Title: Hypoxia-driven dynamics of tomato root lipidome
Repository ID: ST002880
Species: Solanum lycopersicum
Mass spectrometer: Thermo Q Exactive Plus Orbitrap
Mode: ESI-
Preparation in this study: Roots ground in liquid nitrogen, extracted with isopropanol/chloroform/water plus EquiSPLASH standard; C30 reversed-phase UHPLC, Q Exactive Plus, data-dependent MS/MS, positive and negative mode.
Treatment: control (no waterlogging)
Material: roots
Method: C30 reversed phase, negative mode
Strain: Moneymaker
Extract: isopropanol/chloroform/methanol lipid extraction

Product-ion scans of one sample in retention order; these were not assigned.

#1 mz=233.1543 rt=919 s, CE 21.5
68.9926; 47 / 83.0485; 2 / 101.8917; 1 / 115.8915; 2 / 188.9432; 1 / 233.1542; 100

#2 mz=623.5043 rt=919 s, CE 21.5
175.9141; 4 / 205.2278; 3 / 396.3778; 3 / 449.3958; 3 / 545.0197; 3 / 623.5045; 100

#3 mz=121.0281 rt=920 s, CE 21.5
54.7065; 5 / 59.1945; 4 / 71.2145; 17 / 71.2187; 9 / 82.7145; 4 / 121.0280; 100

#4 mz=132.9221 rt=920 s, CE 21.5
100.9321; 6 / 115.9193; 100 / 116.9193; 4 / 132.9221; 18

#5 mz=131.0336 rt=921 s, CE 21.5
85.0644; 22 / 87.0436; 76 / 99.9243; 47 / 113.9248; 100

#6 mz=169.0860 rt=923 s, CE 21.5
70.3472; 10 / 70.3513; 58 / 71.0487; 7 / 92.7399; 8 / 97.2669; 9 / 125.0957; 100 /
127.3143; 8 / 139.4460; 8 / 169.0855; 32

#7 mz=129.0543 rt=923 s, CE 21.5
71.0673; 100 / 75.0289; 20 / 85.0277; 31 / 129.0535; 21

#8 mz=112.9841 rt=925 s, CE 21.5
59.0487; 1 / 68.9942; 100 / 70.9287; 2 / 112.9841; 10

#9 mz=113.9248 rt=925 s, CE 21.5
68.9942; 100 / 69.9975; 99 / 97.9298; 12 / 113.9248; 86

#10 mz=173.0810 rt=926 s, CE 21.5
99.9245; 9 / 111.0801; 66 / 115.9193; 11 / 116.9271; 8 / 129.8776; 10 / 139.0463; 7 /
173.0807; 100

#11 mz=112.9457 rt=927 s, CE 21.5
68.9942; 100 / 70.5418; 1

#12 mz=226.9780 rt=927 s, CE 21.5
68.9942; 5 / 112.9842; 100 / 115.9198; 1 / 130.1282; 1 / 144.0091; 1 / 158.9751; 3 /
168.8096; 1 / 201.8234; 1

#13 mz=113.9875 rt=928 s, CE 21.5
59.0483; 2 / 68.9942; 100 / 69.9976; 89 / 70.9231; 13 / 97.9299; 11 / 113.9877; 21

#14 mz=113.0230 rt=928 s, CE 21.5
68.9942; 100

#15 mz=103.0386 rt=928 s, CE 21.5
57.0331; 100 / 100.9241; 26 / 103.0381; 32

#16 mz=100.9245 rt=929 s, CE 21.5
74.0770; 3 / 100.9245; 100

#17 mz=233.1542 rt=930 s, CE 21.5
66.0660; 1 / 69.3035; 30 / 97.2683; 2 / 105.7978; 1 / 142.6868; 2 / 149.4967; 1 /
188.9446; 2 / 233.1543; 100

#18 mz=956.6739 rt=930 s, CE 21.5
70.0825; 2 / 81.9031; 2 / 82.0542; 2 / 82.0586; 4 / 219.1133; 3 / 263.9476; 2 /
279.2328; 72 / 476.2785; 4 / 641.4714; 2 / 738.5081; 100 / 800.2322; 2 / 902.0948; 2

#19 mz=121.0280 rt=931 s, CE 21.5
50.9800; 4 / 66.1062; 3 / 71.2101; 4 / 71.2157; 15 / 87.0019; 4 / 101.6876; 4 /
102.5169; 4 / 121.0281; 100

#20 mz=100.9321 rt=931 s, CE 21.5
89.8635; 1 / 100.9321; 100

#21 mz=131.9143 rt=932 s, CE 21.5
65.0948; 2 / 99.9243; 12 / 100.9321; 5 / 115.9193; 100

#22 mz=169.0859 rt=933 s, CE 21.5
50.9607; 7 / 71.0486; 9 / 90.0797; 7 / 123.0794; 8 / 125.0958; 100 / 169.0859; 48

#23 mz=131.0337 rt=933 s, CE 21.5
60.9111; 19 / 62.0223; 16 / 62.9882; 15 / 82.1159; 16 / 85.0648; 18 / 87.0437; 39 /
99.9245; 65 / 113.9249; 100 / 131.0337; 31

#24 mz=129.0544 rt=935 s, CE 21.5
71.0641; 38 / 71.0682; 100 / 85.0279; 62 / 110.0543; 18

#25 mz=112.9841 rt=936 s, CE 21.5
59.0487; 1 / 68.9942; 100 / 112.9842; 10

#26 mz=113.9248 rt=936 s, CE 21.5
68.9942; 100 / 69.9975; 82 / 95.9323; 2 / 97.9298; 7 / 112.1454; 2 / 113.9248; 65

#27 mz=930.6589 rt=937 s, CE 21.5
241.8374; 3 / 255.2322; 17 / 261.2596; 3 / 266.8126; 3 / 277.2172; 56 / 452.2803; 7 /
481.2531; 3 / 530.3801; 3 / 587.5672; 3 / 625.8937; 3 / 647.0948; 3 / 712.4919; 100

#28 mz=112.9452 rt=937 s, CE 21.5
59.0487; 1 / 68.9942; 100

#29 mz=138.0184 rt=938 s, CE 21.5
53.6527; 5 / 71.2140; 21 / 87.7590; 5 / 104.7141; 5 / 108.0200; 5 / 116.7209; 5 /
127.7490; 5 / 138.0185; 100

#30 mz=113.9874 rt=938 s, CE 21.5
68.9942; 100 / 69.9975; 93 / 70.9435; 15 / 70.9475; 5 / 97.9298; 7 / 113.9873; 16
